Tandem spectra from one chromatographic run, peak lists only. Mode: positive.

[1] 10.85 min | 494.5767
118.969 (int. 56); 120.987 (int. 52); 135.005 (int. 86); 139.042 (int. 100); 145.030 (int. 78); 184.885 (int. 53); 216.915 (int. 56); 226.947 (int. 97); 293.138 (int. 52); 293.162 (int. 52); 315.001 (int. 68); 381.286 (int. 83); 386.195 (int. 56); 432.315 (int. 52); 478.695 (int. 61); 490.541 (int. 48); 492.509 (int. 58); 492.552 (int. 49)

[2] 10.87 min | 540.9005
116.077 (int. 17); 132.970 (int. 16); 135.002 (int. 23); 160.968 (int. 17); 174.952 (int. 16); 197.978 (int. 15); 200.952 (int. 100); 226.946 (int. 16); 246.889 (int. 21); 257.102 (int. 19); 270.274 (int. 18); 270.974 (int. 28); 283.321 (int. 16); 296.077 (int. 15); 367.125 (int. 18); 420.845 (int. 15); 538.589 (int. 15); 539.343 (int. 19)

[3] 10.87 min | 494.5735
138.031 (int. 82); 158.965 (int. 91); 200.949 (int. 70); 214.028 (int. 79); 215.068 (int. 100); 216.928 (int. 65); 226.950 (int. 82); 325.189 (int. 75); 363.018 (int. 47); 429.788 (int. 35); 437.280 (int. 46); 452.358 (int. 56); 454.364 (int. 70); 480.824 (int. 35); 481.566 (int. 42); 490.970 (int. 42); 492.303 (int. 53); 492.551 (int. 74)

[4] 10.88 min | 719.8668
106.954 (int. 17); 158.966 (int. 24); 196.103 (int. 16); 200.950 (int. 18); 226.949 (int. 100); 242.921 (int. 29); 243.943 (int. 23); 273.108 (int. 20); 297.133 (int. 18); 310.930 (int. 49); 362.927 (int. 20); 464.834 (int. 18); 472.918 (int. 21); 480.557 (int. 22); 614.890 (int. 16); 648.548 (int. 17); 649.574 (int. 17); 688.423 (int. 16)

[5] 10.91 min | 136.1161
91.070 (int. 5); 92.056 (int. 4); 94.076 (int. 6); 95.088 (int. 3); 103.059 (int. 6); 104.048 (int. 5); 106.067 (int. 37); 107.070 (int. 10); 118.064 (int. 6); 120.082 (int. 48); 121.090 (int. 100); 122.091 (int. 10); 123.100 (int. 5); 134.097 (int. 26); 136.114 (int. 22)

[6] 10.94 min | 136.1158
91.056 (int. 7); 94.068 (int. 7); 95.092 (int. 8); 103.056 (int. 6); 104.052 (int. 7); 105.057 (int. 6); 106.067 (int. 21); 116.052 (int. 7); 117.072 (int. 8); 119.075 (int. 6); 120.082 (int. 83); 120.104 (int. 10); 121.089 (int. 100); 122.088 (int. 8); 132.089 (int. 6); 134.098 (int. 29); 134.150 (int. 7); 136.113 (int. 44)

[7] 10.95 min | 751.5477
158.963 (int. 46); 159.973 (int. 20); 200.943 (int. 17); 216.915 (int. 17); 226.953 (int. 60); 242.913 (int. 15); 270.981 (int. 25); 276.852 (int. 16); 277.170 (int. 18); 278.148 (int. 15); 294.947 (int. 17); 311.925 (int. 17); 362.941 (int. 17); 469.922 (int. 17); 505.190 (int. 15); 532.868 (int. 18); 666.851 (int. 19); 751.541 (int. 100)

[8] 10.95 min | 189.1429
106.065 (int. 17); 106.903 (int. 11); 120.085 (int. 17); 131.075 (int. 15); 134.098 (int. 100); 135.111 (int. 17); 136.073 (int. 17); 144.076 (int. 13); 145.085 (int. 11); 146.091 (int. 14); 147.113 (int. 12); 149.121 (int. 27); 150.120 (int. 14); 157.077 (int. 10); 159.101 (int. 13); 172.119 (int. 9); 173.086 (int. 13); 174.121 (int. 36)

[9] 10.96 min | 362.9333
90.977 (int. 18); 104.970 (int. 18); 123.078 (int. 19); 130.068 (int. 22); 158.964 (int. 100); 179.150 (int. 18); 212.054 (int. 18); 226.957 (int. 21); 230.062 (int. 35); 240.060 (int. 16); 249.154 (int. 15); 261.195 (int. 14); 268.297 (int. 22); 279.152 (int. 21); 307.226 (int. 16); 361.169 (int. 16)

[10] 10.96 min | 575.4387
132.989 (int. 7); 158.961 (int. 10); 167.009 (int. 6); 201.961 (int. 6); 216.921 (int. 11); 226.956 (int. 10); 239.052 (int. 6); 243.926 (int. 6); 317.259 (int. 6); 371.158 (int. 6); 378.920 (int. 6); 403.247 (int. 6); 442.852 (int. 6); 463.302 (int. 15); 464.299 (int. 10); 573.429 (int. 10); 573.504 (int. 13); 575.430 (int. 100)

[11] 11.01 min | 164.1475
91.056 (int. 8); 105.079 (int. 8); 108.083 (int. 15); 118.065 (int. 11); 119.065 (int. 9); 120.080 (int. 27); 121.086 (int. 18); 133.092 (int. 9); 134.098 (int. 69); 135.105 (int. 100); 136.109 (int. 10); 137.117 (int. 10); 146.098 (int. 18); 147.096 (int. 10); 148.117 (int. 14); 149.121 (int. 54); 150.121 (int. 19); 164.146 (int. 38)

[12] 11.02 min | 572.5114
145.954 (int. 82); 158.970 (int. 91); 200.952 (int. 100); 217.945 (int. 69); 226.947 (int. 72); 274.119 (int. 74); 298.921 (int. 82); 301.928 (int. 66); 312.955 (int. 77); 313.268 (int. 92); 326.894 (int. 74); 371.160 (int. 78); 398.878 (int. 68); 420.860 (int. 75); 439.156 (int. 88); 463.292 (int. 68); 534.857 (int. 78); 569.303 (int. 85)

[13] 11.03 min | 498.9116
90.979 (int. 11); 140.151 (int. 8); 157.044 (int. 7); 158.966 (int. 100); 162.944 (int. 6); 209.082 (int. 7); 226.952 (int. 64); 230.064 (int. 7); 230.925 (int. 7); 294.938 (int. 8); 317.939 (int. 7); 366.904 (int. 6); 374.858 (int. 5); 388.097 (int. 6); 432.438 (int. 6); 495.570 (int. 7); 496.327 (int. 6); 496.571 (int. 34)

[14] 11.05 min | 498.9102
90.976 (int. 14); 129.986 (int. 9); 135.058 (int. 9); 158.965 (int. 100); 159.965 (int. 7); 226.951 (int. 66); 291.976 (int. 9); 294.948 (int. 8); 298.913 (int. 7); 300.326 (int. 8); 343.172 (int. 9); 386.921 (int. 8); 436.915 (int. 7); 480.262 (int. 8); 495.511 (int. 8); 495.568 (int. 17); 496.573 (int. 41); 497.338 (int. 10)

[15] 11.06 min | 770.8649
111.005 (int. 5); 184.075 (int. 34); 197.981 (int. 6); 226.951 (int. 100); 228.953 (int. 6); 293.226 (int. 6); 294.937 (int. 9); 362.925 (int. 67); 362.982 (int. 8); 364.937 (int. 9); 365.915 (int. 7); 378.822 (int. 6); 401.924 (int. 6); 413.270 (int. 6); 430.911 (int. 45); 446.930 (int. 6); 498.898 (int. 11); 504.853 (int. 7)

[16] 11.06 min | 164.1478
107.074 (int. 9); 108.083 (int. 11); 119.066 (int. 12); 120.083 (int. 20); 121.091 (int. 25); 132.081 (int. 8); 134.096 (int. 100); 135.104 (int. 82); 136.111 (int. 13); 144.056 (int. 8); 144.123 (int. 4); 146.097 (int. 9); 148.110 (int. 10); 149.120 (int. 52)

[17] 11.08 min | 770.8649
103.012 (int. 9); 158.965 (int. 13); 184.075 (int. 26); 226.949 (int. 100); 226.983 (int. 13); 228.951 (int. 8); 279.099 (int. 8); 294.938 (int. 47); 295.941 (int. 8); 362.928 (int. 65); 362.987 (int. 8); 363.025 (int. 9); 363.925 (int. 9); 430.914 (int. 41); 431.905 (int. 13); 494.110 (int. 9); 499.904 (int. 9); 632.567 (int. 9)

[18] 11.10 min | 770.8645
90.977 (int. 6); 184.073 (int. 20); 200.956 (int. 6); 226.950 (int. 100); 227.950 (int. 9); 294.939 (int. 12); 296.931 (int. 7); 362.925 (int. 44); 363.930 (int. 9); 364.927 (int. 6); 430.914 (int. 37); 431.932 (int. 10); 498.881 (int. 12); 498.905 (int. 7); 624.839 (int. 5); 704.859 (int. 5); 713.806 (int. 5); 767.564 (int. 7)

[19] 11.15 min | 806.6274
158.968 (int. 43); 163.078 (int. 18); 198.104 (int. 24); 226.951 (int. 100); 227.952 (int. 21); 242.925 (int. 20); 265.960 (int. 21); 270.975 (int. 19); 294.931 (int. 24); 311.151 (int. 18); 314.022 (int. 23); 430.911 (int. 29); 432.938 (int. 19); 498.908 (int. 23); 502.874 (int. 19); 673.339 (int. 20); 761.540 (int. 22); 784.759 (int. 20)

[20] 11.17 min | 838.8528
94.101 (int. 9); 158.964 (int. 17); 226.951 (int. 63); 227.950 (int. 9); 287.977 (int. 8); 294.945 (int. 17); 362.926 (int. 59); 364.930 (int. 11); 375.948 (int. 10); 430.911 (int. 100); 498.898 (int. 28); 499.907 (int. 9); 515.885 (int. 8); 566.855 (int. 8); 566.899 (int. 13); 567.922 (int. 8); 731.875 (int. 11); 770.865 (int. 11)

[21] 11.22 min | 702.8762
158.967 (int. 39); 159.967 (int. 5); 200.947 (int. 4); 209.065 (int. 3); 226.954 (int. 100); 228.954 (int. 4); 294.946 (int. 14); 296.940 (int. 4); 327.248 (int. 4); 362.929 (int. 25); 366.888 (int. 5); 368.181 (int. 6); 420.876 (int. 5); 430.919 (int. 10); 498.904 (int. 4); 629.828 (int. 4); 641.167 (int. 4); 692.817 (int. 4)

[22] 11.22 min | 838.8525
90.979 (int. 10); 141.993 (int. 9); 158.968 (int. 13); 226.953 (int. 88); 294.943 (int. 39); 301.207 (int. 11); 362.929 (int. 100); 363.937 (int. 12); 381.314 (int. 9); 430.913 (int. 98); 431.920 (int. 15); 432.915 (int. 14); 451.949 (int. 12); 498.903 (int. 50); 499.893 (int. 12); 566.891 (int. 14); 570.858 (int. 11); 834.701 (int. 10)

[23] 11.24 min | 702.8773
158.967 (int. 18); 162.060 (int. 4); 180.162 (int. 5); 226.953 (int. 100); 228.968 (int. 5); 294.940 (int. 11); 299.081 (int. 5); 358.848 (int. 4); 362.930 (int. 35); 362.973 (int. 4); 363.940 (int. 7); 365.894 (int. 4); 369.149 (int. 4); 420.894 (int. 5); 430.920 (int. 13); 594.324 (int. 4); 641.521 (int. 4); 643.463 (int. 4)

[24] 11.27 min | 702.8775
158.963 (int. 21); 226.951 (int. 100); 228.953 (int. 6); 243.957 (int. 5); 294.941 (int. 23); 362.930 (int. 41); 363.933 (int. 9); 364.938 (int. 4); 379.190 (int. 4); 383.902 (int. 4); 430.909 (int. 21); 437.873 (int. 4); 459.369 (int. 4); 470.327 (int. 4); 474.112 (int. 4); 520.899 (int. 4); 574.920 (int. 5); 700.942 (int. 4)

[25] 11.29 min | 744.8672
135.004 (int. 22); 200.954 (int. 75); 226.952 (int. 100); 265.965 (int. 35); 268.963 (int. 18); 270.981 (int. 59); 303.944 (int. 20); 317.116 (int. 20); 336.922 (int. 71); 388.936 (int. 22); 401.928 (int. 22); 404.913 (int. 26); 430.902 (int. 29); 447.907 (int. 23); 472.955 (int. 19); 614.798 (int. 20); 679.406 (int. 19); 692.971 (int. 19)

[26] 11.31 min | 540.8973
129.992 (int. 26); 132.982 (int. 17); 135.005 (int. 17); 158.963 (int. 14); 197.977 (int. 14); 200.953 (int. 100); 201.955 (int. 15); 226.952 (int. 59); 242.963 (int. 13); 244.974 (int. 14); 260.954 (int. 13); 261.108 (int. 20); 294.947 (int. 13); 311.925 (int. 18); 331.154 (int. 18); 480.787 (int. 14); 538.335 (int. 13); 538.593 (int. 32)

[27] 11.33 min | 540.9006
129.988 (int. 8); 135.005 (int. 43); 158.963 (int. 8); 200.953 (int. 100); 201.952 (int. 9); 226.946 (int. 14); 250.935 (int. 8); 265.970 (int. 18); 266.045 (int. 8); 268.942 (int. 16); 270.968 (int. 7); 273.188 (int. 11); 286.312 (int. 7); 322.905 (int. 7); 338.305 (int. 8); 340.281 (int. 8); 344.183 (int. 7); 499.280 (int. 8)

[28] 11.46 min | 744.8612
129.988 (int. 21); 151.157 (int. 24); 158.966 (int. 33); 184.077 (int. 19); 198.015 (int. 18); 200.955 (int. 100); 226.956 (int. 53); 270.978 (int. 23); 333.945 (int. 22); 336.924 (int. 59); 352.896 (int. 23); 362.932 (int. 16); 404.907 (int. 50); 430.921 (int. 35); 434.304 (int. 17); 472.916 (int. 31); 540.883 (int. 19); 638.825 (int. 18)

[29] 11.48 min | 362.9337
90.978 (int. 20); 148.970 (int. 23); 158.965 (int. 100); 226.950 (int. 19); 227.127 (int. 7); 227.946 (int. 11); 228.036 (int. 13); 230.069 (int. 22); 231.064 (int. 23); 232.063 (int. 32); 232.090 (int. 23); 233.074 (int. 19); 240.047 (int. 21); 242.049 (int. 22); 257.145 (int. 29); 263.199 (int. 26); 271.080 (int. 15); 346.198 (int. 19)

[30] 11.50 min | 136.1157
91.058 (int. 5); 103.055 (int. 4); 104.045 (int. 5); 105.053 (int. 5); 106.065 (int. 12); 106.083 (int. 5); 108.083 (int. 5); 117.061 (int. 5); 118.067 (int. 6); 119.071 (int. 4); 120.082 (int. 55); 120.921 (int. 5); 121.089 (int. 100); 122.093 (int. 10); 124.075 (int. 5); 132.083 (int. 5); 133.089 (int. 5); 134.099 (int. 24)

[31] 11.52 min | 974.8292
135.004 (int. 15); 200.957 (int. 17); 226.949 (int. 47); 294.945 (int. 27); 362.924 (int. 54); 364.936 (int. 18); 430.913 (int. 100); 498.899 (int. 49); 530.832 (int. 15); 540.898 (int. 14); 566.887 (int. 40); 634.873 (int. 41); 701.778 (int. 15); 702.858 (int. 15); 703.855 (int. 16); 770.824 (int. 13); 829.310 (int. 18); 970.634 (int. 27)

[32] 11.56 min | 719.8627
135.004 (int. 27); 226.952 (int. 100); 227.961 (int. 32); 239.959 (int. 25); 242.937 (int. 47); 244.990 (int. 26); 294.936 (int. 25); 309.990 (int. 27); 310.926 (int. 39); 312.015 (int. 28); 313.053 (int. 27); 362.923 (int. 29); 378.914 (int. 60); 446.923 (int. 33); 448.939 (int. 25); 471.345 (int. 38); 513.926 (int. 32); 717.507 (int. 25)

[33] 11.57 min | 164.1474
93.073 (int. 19); 94.070 (int. 8); 106.067 (int. 9); 107.075 (int. 9); 108.079 (int. 10); 119.079 (int. 11); 120.081 (int. 14); 121.088 (int. 17); 122.093 (int. 17); 134.096 (int. 65); 134.129 (int. 11); 135.103 (int. 100); 136.075 (int. 10); 136.104 (int. 26); 146.097 (int. 16); 148.114 (int. 25); 149.118 (int. 36); 162.130 (int. 11)

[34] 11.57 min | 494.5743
135.004 (int. 56); 137.000 (int. 41); 148.031 (int. 54); 158.975 (int. 65); 200.949 (int. 58); 226.952 (int. 100); 230.923 (int. 46); 242.283 (int. 53); 251.091 (int. 46); 270.320 (int. 92); 289.166 (int. 64); 289.898 (int. 42); 320.248 (int. 44); 323.139 (int. 66); 331.228 (int. 47); 382.283 (int. 45); 403.224 (int. 52); 445.285 (int. 55)

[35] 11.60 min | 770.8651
129.996 (int. 6); 135.008 (int. 8); 158.964 (int. 14); 184.073 (int. 7); 203.103 (int. 7); 226.949 (int. 88); 227.954 (int. 8); 260.960 (int. 7); 279.091 (int. 6); 294.938 (int. 33); 295.939 (int. 6); 336.938 (int. 7); 338.949 (int. 6); 362.920 (int. 100); 363.927 (int. 11); 406.943 (int. 6); 430.910 (int. 48); 431.892 (int. 6)

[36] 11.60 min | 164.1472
94.071 (int. 7); 105.056 (int. 6); 106.062 (int. 6); 108.080 (int. 7); 117.056 (int. 8); 119.074 (int. 6); 120.081 (int. 18); 121.084 (int. 6); 122.065 (int. 6); 131.073 (int. 7); 134.097 (int. 52); 135.103 (int. 100); 136.106 (int. 8); 137.078 (int. 7); 148.111 (int. 19); 149.120 (int. 15); 152.069 (int. 6); 164.144 (int. 14)

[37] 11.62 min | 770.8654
158.964 (int. 16); 184.074 (int. 22); 226.950 (int. 100); 227.954 (int. 7); 275.107 (int. 5); 294.936 (int. 27); 299.098 (int. 6); 362.921 (int. 52); 363.917 (int. 11); 363.932 (int. 7); 364.932 (int. 6); 430.909 (int. 44); 431.906 (int. 11); 434.872 (int. 6); 473.896 (int. 6); 498.899 (int. 17); 516.372 (int. 6); 587.872 (int. 7)

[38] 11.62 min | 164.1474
91.056 (int. 11); 106.064 (int. 12); 107.083 (int. 10); 118.067 (int. 9); 119.087 (int. 11); 120.081 (int. 23); 121.087 (int. 10); 122.086 (int. 10); 124.101 (int. 11); 133.095 (int. 10); 134.097 (int. 95); 135.104 (int. 100); 136.100 (int. 10); 146.073 (int. 10); 147.092 (int. 11); 148.110 (int. 25); 149.122 (int. 28); 162.126 (int. 6)

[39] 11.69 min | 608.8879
107.966 (int. 11); 129.993 (int. 16); 136.006 (int. 11); 149.047 (int. 9); 158.969 (int. 15); 200.954 (int. 100); 226.953 (int. 27); 249.147 (int. 14); 253.107 (int. 8); 255.245 (int. 9); 268.941 (int. 16); 270.981 (int. 24); 298.913 (int. 9); 299.068 (int. 9); 336.932 (int. 10); 378.922 (int. 9); 574.820 (int. 9); 576.419 (int. 11)

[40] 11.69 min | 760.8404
158.966 (int. 24); 216.923 (int. 20); 226.956 (int. 100); 227.956 (int. 18); 266.963 (int. 18); 275.168 (int. 21); 294.931 (int. 17); 352.904 (int. 30); 420.886 (int. 18); 422.889 (int. 17); 423.938 (int. 20); 540.896 (int. 19); 624.852 (int. 17); 627.427 (int. 17); 641.256 (int. 20); 660.892 (int. 17); 669.567 (int. 18); 728.819 (int. 17)

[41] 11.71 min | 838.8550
158.969 (int. 14); 209.079 (int. 9); 226.954 (int. 50); 227.956 (int. 10); 294.943 (int. 28); 336.934 (int. 11); 337.936 (int. 10); 362.927 (int. 96); 363.932 (int. 15); 422.883 (int. 8); 430.918 (int. 100); 431.922 (int. 12); 498.909 (int. 37); 500.933 (int. 8); 566.891 (int. 16); 583.899 (int. 8); 634.885 (int. 13); 658.798 (int. 9)

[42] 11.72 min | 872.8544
226.953 (int. 100); 270.963 (int. 14); 294.934 (int. 11); 362.921 (int. 12); 367.170 (int. 12); 430.915 (int. 34); 434.018 (int. 13); 474.954 (int. 11); 494.570 (int. 15); 583.884 (int. 11); 598.863 (int. 14); 634.912 (int. 16); 668.904 (int. 11); 744.506 (int. 12); 764.750 (int. 13); 770.862 (int. 15); 772.292 (int. 12); 802.807 (int. 12)

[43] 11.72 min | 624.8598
135.004 (int. 19); 148.001 (int. 17); 158.969 (int. 26); 200.947 (int. 29); 216.922 (int. 53); 218.921 (int. 26); 226.954 (int. 100); 271.996 (int. 18); 283.270 (int. 18); 298.937 (int. 20); 312.305 (int. 17); 336.933 (int. 21); 340.360 (int. 19); 352.919 (int. 18); 435.881 (int. 21); 453.257 (int. 21); 621.426 (int. 23); 623.356 (int. 30)

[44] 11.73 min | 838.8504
158.964 (int. 20); 226.951 (int. 66); 226.983 (int. 7); 227.955 (int. 11); 263.115 (int. 7); 287.188 (int. 6); 294.937 (int. 19); 295.945 (int. 6); 362.926 (int. 88); 363.923 (int. 9); 430.912 (int. 100); 430.987 (int. 6); 431.906 (int. 11); 498.896 (int. 20); 500.953 (int. 7); 566.884 (int. 18); 634.866 (int. 9); 702.858 (int. 9)

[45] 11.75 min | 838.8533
90.979 (int. 10); 200.945 (int. 13); 226.880 (int. 10); 226.952 (int. 100); 228.957 (int. 14); 294.935 (int. 25); 362.923 (int. 85); 363.930 (int. 17); 365.103 (int. 13); 414.127 (int. 11); 430.913 (int. 97); 431.917 (int. 15); 498.898 (int. 32); 500.916 (int. 11); 566.879 (int. 22); 567.897 (int. 13); 614.342 (int. 11); 634.877 (int. 13)

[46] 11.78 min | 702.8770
158.965 (int. 13); 200.963 (int. 4); 226.951 (int. 100); 227.953 (int. 7); 276.936 (int. 3); 294.942 (int. 13); 362.924 (int. 25); 363.940 (int. 3); 416.179 (int. 3); 430.910 (int. 9); 432.084 (int. 3); 435.180 (int. 3); 498.897 (int. 3); 672.383 (int. 3); 699.563 (int. 3); 700.354 (int. 3)

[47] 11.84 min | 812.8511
150.129 (int. 47); 158.967 (int. 22); 226.952 (int. 100); 265.961 (int. 21); 294.942 (int. 19); 333.955 (int. 24); 336.911 (int. 23); 362.923 (int. 30); 404.919 (int. 28); 430.910 (int. 22); 469.913 (int. 43); 474.937 (int. 36); 498.906 (int. 24); 540.885 (int. 67); 541.890 (int. 22); 542.914 (int. 32); 566.893 (int. 23); 608.853 (int. 25)

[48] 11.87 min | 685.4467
107.970 (int. 39); 135.010 (int. 43); 226.955 (int. 100); 265.963 (int. 44); 297.290 (int. 36); 332.286 (int. 40); 336.915 (int. 40); 362.932 (int. 46); 391.907 (int. 42); 410.876 (int. 40); 474.334 (int. 49); 479.105 (int. 38); 485.298 (int. 47); 546.428 (int. 40); 550.460 (int. 36); 624.794 (int. 36); 683.426 (int. 50); 683.560 (int. 39)

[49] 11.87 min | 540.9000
129.982 (int. 12); 135.002 (int. 30); 158.967 (int. 29); 197.976 (int. 20); 200.957 (int. 100); 201.955 (int. 11); 226.955 (int. 52); 242.930 (int. 12); 265.963 (int. 15); 270.978 (int. 16); 271.048 (int. 12); 281.297 (int. 19); 282.290 (int. 18); 311.202 (int. 19); 348.863 (int. 13); 385.183 (int. 13); 538.342 (int. 12); 539.283 (int. 15)

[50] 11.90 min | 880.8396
201.964 (int. 17); 217.103 (int. 100); 218.103 (int. 22); 218.174 (int. 18); 226.952 (int. 42); 307.976 (int. 18); 362.923 (int. 32); 363.942 (int. 26); 380.928 (int. 21); 381.291 (int. 21); 430.920 (int. 31); 469.944 (int. 19); 608.878 (int. 24); 673.878 (int. 18); 676.854 (int. 17); 702.856 (int. 18); 742.903 (int. 17); 744.904 (int. 21)

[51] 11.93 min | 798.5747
121.089 (int. 16); 134.101 (int. 9); 136.112 (int. 100); 137.113 (int. 27); 139.091 (int. 8); 158.969 (int. 14); 184.077 (int. 14); 226.951 (int. 23); 284.910 (int. 9); 323.911 (int. 9); 394.891 (int. 13); 401.945 (int. 11); 409.888 (int. 8); 501.913 (int. 9); 534.864 (int. 8); 544.429 (int. 8); 685.427 (int. 25); 686.466 (int. 17)

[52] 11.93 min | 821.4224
157.099 (int. 21); 158.963 (int. 12); 226.952 (int. 49); 265.974 (int. 12); 311.009 (int. 13); 362.918 (int. 24); 412.912 (int. 14); 488.292 (int. 17); 499.259 (int. 13); 499.904 (int. 14); 602.770 (int. 16); 634.913 (int. 16); 685.440 (int. 100); 686.439 (int. 35); 686.448 (int. 25); 687.420 (int. 19); 771.865 (int. 14); 781.344 (int. 14)

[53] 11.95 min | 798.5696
121.088 (int. 20); 134.098 (int. 12); 135.005 (int. 10); 136.113 (int. 100); 137.118 (int. 30); 158.966 (int. 13); 184.089 (int. 12); 226.952 (int. 30); 255.986 (int. 12); 270.983 (int. 11); 557.059 (int. 12); 566.914 (int. 12); 570.864 (int. 16); 583.909 (int. 10); 624.869 (int. 11); 685.427 (int. 16); 692.852 (int. 11); 796.622 (int. 10)

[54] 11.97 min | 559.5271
135.007 (int. 27); 140.954 (int. 33); 149.022 (int. 28); 158.965 (int. 100); 216.920 (int. 28); 217.000 (int. 26); 218.922 (int. 33); 219.951 (int. 30); 226.952 (int. 92); 227.956 (int. 26); 263.142 (int. 33); 271.062 (int. 32); 285.031 (int. 30); 298.918 (int. 25); 309.169 (int. 27); 366.914 (int. 29); 434.881 (int. 30); 526.361 (int. 29)

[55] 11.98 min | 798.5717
136.112 (int. 100); 137.116 (int. 19); 176.037 (int. 14); 184.075 (int. 22); 200.964 (int. 14); 201.052 (int. 14); 226.955 (int. 46); 265.167 (int. 15); 265.960 (int. 19); 270.980 (int. 14); 320.137 (int. 14); 326.906 (int. 16); 375.920 (int. 14); 387.938 (int. 14); 472.919 (int. 17); 685.452 (int. 27); 728.809 (int. 16); 795.544 (int. 13)

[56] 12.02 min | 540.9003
129.996 (int. 15); 135.005 (int. 24); 158.968 (int. 11); 163.156 (int. 15); 170.921 (int. 13); 200.954 (int. 100); 201.959 (int. 16); 243.951 (int. 12); 268.961 (int. 12); 270.983 (int. 11); 282.267 (int. 12); 294.952 (int. 17); 362.936 (int. 12); 378.914 (int. 12); 402.247 (int. 14); 407.155 (int. 12); 508.253 (int. 13); 539.359 (int. 12)

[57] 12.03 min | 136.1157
92.051 (int. 6); 93.056 (int. 5); 94.071 (int. 6); 95.079 (int. 5); 105.052 (int. 5); 105.072 (int. 5); 106.066 (int. 45); 107.070 (int. 6); 115.058 (int. 5); 118.067 (int. 11); 120.083 (int. 66); 121.090 (int. 100); 122.091 (int. 16); 123.075 (int. 6); 123.092 (int. 5); 132.086 (int. 7); 134.100 (int. 35); 136.115 (int. 17)

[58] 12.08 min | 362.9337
90.981 (int. 36); 106.082 (int. 10); 122.100 (int. 10); 150.134 (int. 8); 158.965 (int. 100); 166.130 (int. 12); 193.087 (int. 10); 226.952 (int. 12); 230.059 (int. 6); 232.057 (int. 7); 240.053 (int. 10); 249.157 (int. 10); 262.125 (int. 9); 331.255 (int. 12); 360.363 (int. 5)

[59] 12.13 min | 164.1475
106.065 (int. 9); 108.044 (int. 8); 110.060 (int. 10); 117.064 (int. 8); 118.070 (int. 13); 120.082 (int. 19); 121.092 (int. 11); 132.086 (int. 9); 133.073 (int. 9); 134.096 (int. 46); 135.007 (int. 9); 135.106 (int. 100); 136.112 (int. 19); 146.095 (int. 9); 148.114 (int. 16); 149.121 (int. 25); 162.133 (int. 8); 164.144 (int. 30)

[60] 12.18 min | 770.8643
158.969 (int. 7); 184.072 (int. 12); 208.952 (int. 5); 226.951 (int. 100); 226.987 (int. 4); 240.966 (int. 5); 244.987 (int. 4); 249.153 (int. 5); 282.951 (int. 4); 294.938 (int. 14); 296.956 (int. 4); 362.928 (int. 49); 363.932 (int. 9); 430.912 (int. 40); 540.872 (int. 4); 566.891 (int. 6); 567.874 (int. 6); 702.112 (int. 4)

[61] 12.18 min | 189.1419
100.957 (int. 18); 134.096 (int. 100); 135.104 (int. 51); 146.084 (int. 19); 147.103 (int. 18); 148.114 (int. 11); 148.948 (int. 15); 149.123 (int. 71); 150.131 (int. 15); 152.944 (int. 8); 160.117 (int. 6); 171.092 (int. 17); 173.108 (int. 21); 174.125 (int. 23)

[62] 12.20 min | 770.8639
158.967 (int. 20); 184.075 (int. 11); 226.954 (int. 100); 227.954 (int. 6); 294.942 (int. 23); 298.919 (int. 5); 362.926 (int. 80); 363.931 (int. 9); 364.035 (int. 6); 406.949 (int. 5); 413.264 (int. 7); 430.915 (int. 57); 431.914 (int. 5); 474.942 (int. 5); 494.119 (int. 7); 498.885 (int. 7); 566.910 (int. 5); 768.663 (int. 5)

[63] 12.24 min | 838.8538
158.965 (int. 7); 218.909 (int. 6); 226.952 (int. 100); 227.953 (int. 10); 228.951 (int. 6); 265.970 (int. 6); 283.973 (int. 7); 294.939 (int. 17); 362.926 (int. 69); 430.913 (int. 71); 431.918 (int. 7); 498.904 (int. 20); 499.899 (int. 10); 566.889 (int. 9); 567.909 (int. 9); 702.853 (int. 8); 795.467 (int. 7); 835.612 (int. 6)

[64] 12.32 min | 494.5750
126.974 (int. 53); 135.004 (int. 51); 158.957 (int. 100); 158.980 (int. 53); 190.138 (int. 46); 226.946 (int. 57); 228.950 (int. 53); 265.140 (int. 72); 285.063 (int. 42); 298.910 (int. 53); 309.125 (int. 39); 331.986 (int. 45); 357.150 (int. 55); 362.019 (int. 38); 370.206 (int. 44); 381.292 (int. 66); 429.343 (int. 73); 453.525 (int. 42)

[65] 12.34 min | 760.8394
158.968 (int. 15); 216.919 (int. 15); 217.948 (int. 15); 226.952 (int. 100); 270.972 (int. 27); 294.936 (int. 18); 337.946 (int. 15); 352.897 (int. 42); 354.895 (int. 17); 409.147 (int. 16); 420.867 (int. 15); 420.903 (int. 27); 437.215 (int. 18); 476.364 (int. 15); 493.132 (int. 15); 604.837 (int. 15); 608.876 (int. 15); 676.796 (int. 17)

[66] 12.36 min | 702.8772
158.967 (int. 15); 226.952 (int. 100); 227.950 (int. 5); 242.926 (int. 4); 275.136 (int. 4); 292.236 (int. 4); 294.938 (int. 22); 294.977 (int. 4); 295.963 (int. 4); 298.980 (int. 4); 362.926 (int. 32); 363.002 (int. 4); 430.912 (int. 15); 441.002 (int. 5); 446.894 (int. 3); 454.948 (int. 4); 568.905 (int. 4); 699.626 (int. 4)

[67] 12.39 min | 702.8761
158.962 (int. 14); 162.997 (int. 4); 181.089 (int. 4); 226.171 (int. 4); 226.952 (int. 100); 227.954 (int. 6); 228.952 (int. 5); 294.938 (int. 13); 362.925 (int. 25); 363.919 (int. 4); 364.922 (int. 3); 399.160 (int. 3); 430.913 (int. 13); 459.897 (int. 3); 497.205 (int. 3); 641.144 (int. 3); 701.004 (int. 3)

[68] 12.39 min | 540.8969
107.965 (int. 12); 135.003 (int. 22); 158.961 (int. 37); 181.083 (int. 11); 197.970 (int. 11); 200.953 (int. 100); 201.953 (int. 14); 226.951 (int. 37); 242.935 (int. 18); 265.980 (int. 10); 267.973 (int. 12); 269.951 (int. 12); 270.988 (int. 14); 271.988 (int. 14); 294.150 (int. 12); 340.192 (int. 10); 411.242 (int. 11); 538.588 (int. 18)

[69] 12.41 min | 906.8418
158.966 (int. 21); 226.951 (int. 88); 243.953 (int. 12); 270.992 (int. 13); 279.999 (int. 10); 353.084 (int. 11); 362.925 (int. 59); 363.921 (int. 11); 430.913 (int. 100); 431.923 (int. 21); 498.901 (int. 55); 566.888 (int. 38); 634.880 (int. 22); 636.893 (int. 11); 636.928 (int. 14); 702.871 (int. 17); 830.781 (int. 11); 840.619 (int. 11)

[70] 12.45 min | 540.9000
129.984 (int. 14); 135.005 (int. 57); 150.129 (int. 15); 158.962 (int. 18); 174.955 (int. 16); 198.961 (int. 17); 200.954 (int. 100); 226.954 (int. 16); 265.966 (int. 14); 268.949 (int. 13); 270.990 (int. 15); 296.940 (int. 18); 336.924 (int. 14); 367.975 (int. 16); 371.166 (int. 15); 402.856 (int. 15); 494.278 (int. 15); 538.590 (int. 22)

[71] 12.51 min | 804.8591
135.002 (int. 17); 226.953 (int. 100); 270.982 (int. 21); 294.931 (int. 13); 362.922 (int. 32); 379.023 (int. 17); 380.920 (int. 19); 384.186 (int. 12); 413.238 (int. 13); 430.915 (int. 56); 448.927 (int. 13); 451.202 (int. 12); 498.880 (int. 18); 532.926 (int. 13); 540.885 (int. 18); 566.896 (int. 22); 702.844 (int. 19); 770.838 (int. 21)

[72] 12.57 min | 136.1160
94.066 (int. 4); 96.094 (int. 5); 103.056 (int. 4); 104.045 (int. 4); 106.066 (int. 27); 107.071 (int. 4); 108.010 (int. 3); 108.081 (int. 5); 118.067 (int. 8); 119.069 (int. 9); 120.082 (int. 69); 121.090 (int. 100); 121.963 (int. 4); 122.089 (int. 14); 133.087 (int. 5); 134.096 (int. 23); 136.112 (int. 32)

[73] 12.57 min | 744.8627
135.004 (int. 16); 200.951 (int. 22); 226.949 (int. 46); 336.931 (int. 20); 401.936 (int. 21); 404.921 (int. 60); 406.946 (int. 25); 413.252 (int. 15); 469.914 (int. 18); 472.900 (int. 100); 474.935 (int. 18); 503.908 (int. 15); 540.889 (int. 28); 541.877 (int. 17); 583.870 (int. 15); 608.874 (int. 17); 705.418 (int. 16); 721.878 (int. 14)

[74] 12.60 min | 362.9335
90.977 (int. 27); 135.074 (int. 11); 158.966 (int. 100); 160.973 (int. 11); 215.099 (int. 17); 225.848 (int. 12); 226.957 (int. 16); 230.060 (int. 17); 232.061 (int. 13); 238.037 (int. 10); 240.065 (int. 14); 241.065 (int. 12); 241.835 (int. 12); 242.052 (int. 14); 249.103 (int. 18); 271.090 (int. 13); 361.153 (int. 14); 361.271 (int. 13)

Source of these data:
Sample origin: Porites compressa
Acquired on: maXis
This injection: material: coral; method: maXis; health: bleached
Project: Coral Workshop Data Hawaii Institute of Marine Biology
